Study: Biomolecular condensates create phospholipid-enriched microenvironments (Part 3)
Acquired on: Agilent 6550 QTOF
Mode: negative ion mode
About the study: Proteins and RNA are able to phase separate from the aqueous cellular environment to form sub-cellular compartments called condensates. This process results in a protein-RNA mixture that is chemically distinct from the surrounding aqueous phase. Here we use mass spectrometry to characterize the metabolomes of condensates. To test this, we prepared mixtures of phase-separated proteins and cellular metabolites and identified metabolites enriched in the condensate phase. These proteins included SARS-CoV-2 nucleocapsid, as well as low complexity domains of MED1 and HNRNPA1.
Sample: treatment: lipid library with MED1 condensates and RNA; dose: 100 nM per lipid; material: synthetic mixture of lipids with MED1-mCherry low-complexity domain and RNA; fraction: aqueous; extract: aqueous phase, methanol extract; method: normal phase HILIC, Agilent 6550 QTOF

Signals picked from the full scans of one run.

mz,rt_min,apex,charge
344.998,0.60,2.2e6,1
116.929,0.60,1.2e6,-
267.015,0.60,8.0e5,-
253.001,0.60,6.4e5,1
340.001,0.60,5.9e5,1
249.999,0.60,2.3e5,-
636.087,0.60,1.5e5,1
117.929,0.60,1.3e5,-
223.024,0.60,1.3e5,-
349.002,0.60,1.2e5,-
359.990,0.60,1.2e5,-
158.939,0.60,1.0e5,-
125.996,0.60,1.0e5,-
241.001,0.60,1.0e5,-
126.905,0.60,5.6e4,-
405.023,0.60,5.5e4,-
114.934,0.60,5.3e4,-
326.031,0.61,8.2e6,1
234.005,0.61,8.1e6,1
190.015,0.61,2.4e6,1
252.015,0.61,1.5e6,-
417.072,0.61,9.6e5,1
282.041,0.61,8.5e5,1
59.014,0.61,8.3e5,-
418.032,0.61,5.7e5,1
285.989,0.61,5.6e5,1
358.056,0.61,5.1e5,1
316.044,0.61,5.1e5,-
305.099,0.61,4.5e5,1
162.020,0.61,4.3e5,-
255.233,0.61,3.8e5,1
360.035,0.61,2.8e5,-
358.020,0.61,2.7e5,-
304.010,0.61,2.7e5,1
374.015,0.61,2.5e5,-
266.030,0.61,2.4e5,-
264.015,0.61,2.1e5,-
146.025,0.61,2.0e5,-
376.030,0.61,2.0e5,-
268.014,0.61,1.9e5,-
607.133,0.61,1.8e5,1
300.050,0.61,1.8e5,-
225.004,0.61,1.6e5,-
248.020,0.61,1.4e5,-
343.001,0.61,1.4e5,-
332.005,0.61,1.4e5,-
578.078,0.61,1.4e5,1
650.099,0.61,1.4e5,-
208.025,0.61,1.4e5,-
356.040,0.61,1.3e5,-
639.092,0.61,1.3e5,-
164.035,0.61,1.2e5,-
388.031,0.61,1.1e5,-
165.020,0.61,1.0e5,-
386.087,0.61,1.0e5,-
269.248,0.61,9.5e4,-
172.999,0.61,9.4e4,-
206.010,0.61,9.3e4,-
658.066,0.61,9.2e4,-
254.045,0.61,9.1e4,-
390.046,0.61,8.4e4,-
209.011,0.61,8.1e4,-
219.488,0.61,8.1e4,-
190.998,0.61,7.9e4,-
115.921,0.61,7.6e4,-
333.037,0.61,7.5e4,-
359.019,0.61,7.4e4,-
364.030,0.61,6.9e4,-
224.021,0.61,6.8e4,-
256.061,0.61,6.5e4,-
324.032,0.61,6.3e4,-
260.020,0.61,6.2e4,-
314.029,0.61,6.1e4,-
233.020,0.61,6.0e4,-
332.039,0.61,6.0e4,-
241.217,0.61,6.0e4,-
390.012,0.61,5.9e4,-
239.020,0.61,5.9e4,-
373.025,0.61,5.9e4,-
378.014,0.61,5.5e4,-
220.025,0.61,5.4e4,-
424.032,0.61,5.2e4,-
130.945,0.61,5.2e4,-
222.040,0.61,5.1e4,-
454.001,0.61,5.1e4,-
400.031,0.61,5.0e4,-
641.087,0.61,5.0e4,-
330.026,0.61,5.0e4,-
348.034,0.61,4.9e4,-
284.000,0.61,4.9e4,-
325.040,0.61,4.9e4,-
140.983,0.61,4.9e4,-
140.004,0.61,4.8e4,-
223.134,0.61,4.6e4,-
356.007,0.61,4.5e4,-
632.088,0.61,4.3e4,-
294.060,0.61,4.3e4,-
334.023,0.61,4.3e4,-
313.065,0.63,2.9e5,1
449.097,0.63,7.7e4,-
234.922,0.63,7.5e4,-
435.081,0.63,6.1e4,-
391.008,0.65,7.6e5,1
146.040,0.65,7.0e4,-
232.925,0.66,5.4e5,-
283.264,0.66,3.3e5,1
172.958,0.66,2.1e5,-
298.035,0.66,1.2e5,-
335.046,0.66,1.1e5,-
233.924,0.66,9.0e4,-
310.901,0.66,8.2e4,-
239.128,0.66,8.1e4,-
123.545,0.66,5.2e4,-
249.975,0.66,4.8e4,-
139.004,0.68,4.3e5,-
292.891,0.68,1.2e5,-
292.945,0.68,1.1e5,-
118.993,0.68,5.4e4,-
309.170,0.70,9.3e4,-
94.995,0.70,8.9e4,-
379.251,0.70,8.9e4,-
188.983,0.70,5.2e4,-
194.990,0.70,5.0e4,-
130.993,0.70,4.4e4,-
215.067,0.70,4.3e4,-
194.906,0.71,1.6e5,-
144.993,0.71,1.4e5,-
155.002,0.71,1.1e5,-
162.983,0.71,9.2e4,-
227.201,0.71,8.7e4,-
170.082,0.71,8.6e4,-
138.020,0.71,5.5e4,-
88.004,0.71,5.5e4,-
241.108,0.71,4.8e4,-
248.973,0.73,2.0e6,-
605.155,0.73,4.3e5,1
233.154,0.73,1.3e5,-
473.032,0.73,4.8e4,-
145.038,0.75,2.9e6,-
123.044,0.75,4.0e5,-
145.540,0.75,2.8e5,-
351.049,0.75,1.8e5,-
369.060,0.75,1.5e5,-
273.072,0.75,1.2e5,-
187.072,0.75,6.9e4,-
158.106,0.75,6.1e4,-
290.099,0.75,5.1e4,-
72.993,0.75,4.6e4,-
291.087,0.76,2.5e7,1
138.985,0.76,4.6e4,-
247.093,0.80,1.3e5,-
307.195,0.86,1.1e6,1
293.179,0.86,6.0e5,1
351.221,0.86,5.5e5,1
337.205,0.86,3.3e5,1
395.247,0.86,2.8e5,1
421.226,0.86,1.4e5,-
591.033,0.86,9.5e4,-
325.185,0.88,5.6e6,1
299.947,0.88,5.0e6,-
300.941,0.88,4.4e6,1
339.200,0.88,1.9e6,1
265.148,0.88,4.9e5,1
279.164,0.88,4.1e5,1
323.189,0.88,2.7e5,1
381.232,0.88,1.7e5,-
367.217,0.88,1.4e5,-
294.952,0.88,1.2e5,-
439.273,0.88,1.0e5,-
417.210,0.88,1.0e5,-
425.257,0.88,6.4e4,-
342.944,0.88,4.8e4,-
617.275,0.90,2.1e6,1
280.953,0.90,1.2e6,1
603.259,0.90,1.0e6,1
631.291,0.90,7.4e5,1
599.285,0.90,3.6e5,1
643.311,0.90,1.6e5,1
658.925,0.90,8.5e4,-
643.950,0.90,5.6e4,-
314.938,0.90,5.2e4,-
589.243,0.91,2.5e5,1
585.269,0.91,2.3e5,1
598.892,0.91,2.1e5,-
557.238,0.91,1.9e5,1
571.253,0.91,1.6e5,1
629.295,0.91,1.0e5,1
615.279,0.91,9.2e4,-
687.338,0.91,8.5e4,-
673.324,0.91,5.8e4,-
659.308,0.91,4.5e4,-
709.300,0.91,4.2e4,-
615.920,0.93,1.7e6,1
421.942,0.93,1.0e5,-
728.047,0.93,6.4e4,-
260.946,0.93,5.4e4,-
435.958,0.94,1.2e6,1
298.949,0.99,2.6e7,-
311.169,1.01,2.6e6,1
489.277,1.01,1.8e5,1
665.390,1.03,1.1e5,1
297.153,1.04,8.6e5,1
651.375,1.06,2.3e5,1
637.359,1.06,1.9e5,1
168.990,1.06,1.8e5,-
313.168,1.06,1.3e5,-
623.344,1.06,1.0e5,1
212.980,1.06,6.8e4,-
473.282,1.08,2.0e5,1
216.967,1.11,7.5e4,-
410.161,1.14,4.5e4,-
124.986,1.14,4.2e4,-
161.914,1.16,2.3e5,-
207.012,1.16,1.3e5,-
146.966,1.16,6.5e4,-
309.102,1.18,1.7e6,1
248.974,1.18,1.4e6,1
110.976,1.18,8.8e5,-
162.983,1.18,1.0e5,-
118.993,1.18,5.8e4,-
180.842,1.18,4.8e4,-
178.844,1.18,4.7e4,-
194.990,1.18,4.6e4,-
485.283,1.19,2.7e6,1
112.986,1.19,1.4e6,-
171.011,1.19,4.9e5,1
68.996,1.19,2.1e5,-
169.017,1.19,1.3e5,-
144.992,1.19,7.1e4,-
183.033,1.19,4.7e4,-
226.982,1.19,4.5e4,-
133.992,1.21,1.8e6,1
426.082,1.21,1.4e6,1
463.100,1.21,2.5e5,1
80.965,1.21,9.9e4,-
154.063,1.21,7.6e4,-
174.005,1.21,5.8e4,-
461.107,1.21,5.4e4,-
155.002,1.21,5.2e4,-
201.040,1.21,5.1e4,-
155.071,1.21,4.8e4,-
185.027,1.21,4.6e4,-
140.987,1.21,4.2e4,-
326.031,1.23,5.6e5,1
777.372,1.23,2.0e5,1
499.102,1.23,5.0e4,-
403.066,1.24,8.2e5,1
200.990,1.24,3.4e5,1
234.005,1.24,3.3e5,1
349.096,1.24,2.2e5,1
493.080,1.24,1.7e5,1
190.015,1.24,1.0e5,-
391.008,1.24,9.3e4,1
417.073,1.24,8.5e4,-
282.039,1.24,6.6e4,-
639.256,1.24,4.2e4,-
134.895,1.26,4.2e5,-
605.155,1.26,2.1e5,1
136.892,1.26,1.5e5,-
139.004,1.26,1.4e5,-
153.869,1.26,6.1e4,-
135.895,1.26,4.9e4,-
636.277,1.29,3.2e5,1
664.308,1.29,2.6e5,1
608.245,1.29,2.2e5,1
692.339,1.29,1.1e5,1
709.300,1.29,5.4e4,1
422.229,1.29,5.2e4,-
580.214,1.31,8.0e4,1
714.300,1.31,7.0e4,1
653.243,1.31,6.7e4,1
903.334,1.31,6.6e4,1
681.270,1.31,6.3e4,1
757.313,1.31,5.2e4,1
257.939,1.31,4.6e4,-
919.330,1.32,1.1e6,1
946.349,1.32,6.6e5,1
686.269,1.32,1.4e5,1
658.237,1.32,1.3e5,1
625.215,1.32,6.1e4,1
630.206,1.32,5.3e4,-
729.282,1.32,5.1e4,-
801.984,1.34,8.4e5,1
774.964,1.34,2.2e5,1
522.321,1.34,5.4e4,-
495.302,1.36,7.2e4,1
671.266,1.36,4.9e4,1
479.223,1.37,5.2e4,-
233.155,1.39,1.4e5,1
613.459,1.39,1.2e5,-
239.129,1.39,6.4e4,-
519.251,1.41,1.2e5,1
453.235,1.41,8.4e4,1
337.142,1.41,6.8e4,-
283.265,1.42,1.4e6,1
319.240,1.42,5.3e5,1
390.240,1.42,2.6e5,1
561.488,1.42,2.6e5,1
426.216,1.42,1.9e5,1
563.502,1.42,1.0e5,-
341.990,1.42,8.4e4,-
624.483,1.42,4.8e4,-
255.234,1.44,2.0e6,1
281.249,1.44,6.0e5,1
317.225,1.44,2.9e5,1
393.278,1.44,2.7e5,1
279.233,1.44,1.3e5,-
369.981,1.44,7.8e4,-
315.210,1.44,6.8e4,-
700.435,1.44,4.7e4,1
410.222,1.46,7.2e6,1
437.241,1.46,1.2e6,1
227.202,1.46,3.6e5,-
242.176,1.46,1.3e5,1
372.304,1.46,1.1e5,1
253.218,1.46,8.2e4,-
353.064,1.46,5.9e4,-
352.010,1.46,4.8e4,-
374.245,1.46,4.2e4,-
61.988,1.47,1.0e6,-
333.220,1.47,3.5e5,1
297.243,1.47,1.6e5,-
165.979,1.47,1.6e5,1
323.995,1.47,8.8e4,-
299.259,1.47,6.9e4,-
365.245,1.47,4.8e4,-
341.161,1.47,4.7e4,-
271.227,1.47,4.4e4,-
545.185,1.47,4.2e4,-
293.177,1.49,3.7e5,1
305.189,1.49,6.7e4,-
486.228,1.49,6.6e4,1
449.240,1.49,5.4e4,-
309.171,1.51,3.5e5,1
421.155,1.51,2.7e5,1
269.140,1.51,1.7e5,1
345.148,1.51,1.6e5,-
329.153,1.51,1.3e5,-
129.024,1.51,1.2e5,-
353.199,1.51,9.5e4,-
121.030,1.51,6.5e4,-
347.146,1.51,5.6e4,-
371.163,1.51,5.5e4,-
388.298,1.52,5.7e4,-
388.189,1.54,2.7e5,-
352.213,1.54,2.1e5,-
253.145,1.54,8.2e4,-
270.208,1.54,5.5e4,-
404.293,1.54,5.2e4,1
289.123,1.54,4.8e4,-
153.005,1.57,2.2e5,-
322.969,1.57,8.2e4,-
190.979,1.57,6.9e4,-
213.077,1.57,5.9e4,-
324.966,1.57,4.4e4,-
183.067,1.59,3.3e5,1
605.155,1.59,2.4e5,1
438.031,1.59,1.9e5,1
365.984,1.59,1.2e5,-
307.028,1.59,1.2e5,-
363.995,1.59,8.0e4,-
309.027,1.59,7.5e4,1
919.229,1.59,5.5e4,1
384.950,1.61,1.4e5,-
386.947,1.61,7.7e4,-
259.023,1.61,5.6e4,-
370.934,1.61,4.9e4,-
627.137,1.61,4.2e4,-
186.967,1.62,2.9e6,1
34.968,1.62,7.4e5,-
326.031,1.62,4.0e5,1
36.965,1.62,3.1e5,-
211.011,1.62,2.5e5,-
241.108,1.62,1.6e5,1
190.960,1.62,8.4e4,-
378.011,1.62,7.6e4,-
282.041,1.62,5.1e4,-
340.046,1.62,4.6e4,-
380.007,1.62,4.6e4,-
59.014,1.64,4.1e5,-
442.009,1.64,4.0e5,1
469.027,1.64,5.0e4,-
338.963,1.66,2.1e6,1
214.989,1.66,4.3e5,-
288.014,1.66,2.2e5,1
216.986,1.66,1.5e5,-
342.957,1.66,1.3e5,-
215.023,1.66,8.0e4,-
336.947,1.66,7.1e4,-
396.022,1.67,1.4e7,1
548.018,1.67,9.5e5,1
400.015,1.67,9.5e5,1
423.040,1.67,9.1e5,-
360.044,1.67,7.5e5,1
490.959,1.67,1.9e5,-
425.036,1.67,1.8e5,-
472.026,1.67,1.8e5,-
603.060,1.69,7.5e5,1
170.083,1.69,2.8e5,-
469.019,1.69,2.8e5,1
